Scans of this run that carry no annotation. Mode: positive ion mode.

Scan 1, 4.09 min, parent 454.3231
ProductMz       int
  449.166         8
  383.238        10
  375.214        21
  331.209         8
  305.184         8
  257.154        10
  256.156       100
  212.069         9
  147.116         9
  133.101         9

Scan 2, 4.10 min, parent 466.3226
ProductMz       int
  337.125        17
  297.095        37
  287.173        40
  286.166        89
  269.152        24
  268.153       100
  251.090        15
  240.156        21
  181.159        20
  116.069        39

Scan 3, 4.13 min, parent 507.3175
ProductMz       int
  507.312       100
  505.279        28
  504.344        48
  489.295        49
  488.296       100
  391.247        33
  293.161        36
  292.150        30
  272.149        72
  254.134        30

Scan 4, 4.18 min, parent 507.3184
ProductMz       int
  505.302        51
  505.273        59
  504.347        44
  489.305        41
  488.296       100
  391.232        49
  292.151        47
  272.150        70
  254.135        42
  198.200        36

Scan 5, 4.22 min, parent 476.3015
ProductMz       int
  476.297        97
  364.285        29
  299.198        98
  278.135        38
  184.132       100
  156.139        68
  153.092        35
  140.069        24
  138.137        28
  109.100        28

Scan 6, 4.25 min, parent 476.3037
ProductMz       int
  364.285        39
  299.196        30
  278.133        20
  253.190        23
  202.145        21
  184.132       100
  166.122        30
  156.137        66
  138.126        21
  109.100        26

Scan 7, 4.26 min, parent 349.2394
ProductMz       int
  333.211        88
  317.206       100
  315.873        72
  303.066        68
  271.218        82
  217.045        69
  175.061        69
  157.098        66
  138.962        66
  129.067        66

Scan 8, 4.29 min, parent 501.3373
ProductMz       int
  501.331       100
  484.327         1
  483.317         1
  457.333         1
  405.280         4
  404.277        16
  386.264         2
  321.178         1
  286.161         1
  268.150         1

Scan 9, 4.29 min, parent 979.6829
ProductMz       int
  748.301         5
  725.336         5
  658.899         5
  517.344         6
  503.339        14
  502.330        21
  501.329       100
  488.290         7
  404.277         5
  222.127         5

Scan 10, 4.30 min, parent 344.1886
ProductMz       int
  344.184        34
  325.236        20
  252.199        16
  251.199        13
  230.146        21
  229.143       100
  156.114        13
  155.105        17
  149.115        13
  109.100        18

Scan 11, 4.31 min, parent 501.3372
ProductMz       int
  501.330       100
  484.322         1
  483.318         1
  457.338         1
  406.286         1
  405.279         4
  404.277        17
  386.266         1
  321.180         1
  320.170         1

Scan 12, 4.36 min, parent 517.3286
ProductMz       int
  517.324       100
  515.298         6
  515.261         6
  499.314         9
  420.269        18
  402.261         4
  383.238         5
  375.187         5
  319.166         5
  278.133         4

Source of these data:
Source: Cyanobacteria
Mass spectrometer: maXis
Preparation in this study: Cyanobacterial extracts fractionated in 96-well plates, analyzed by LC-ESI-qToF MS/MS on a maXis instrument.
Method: LC-ESI-qToF MS/MS, maXis
Title: Cyanobacteria
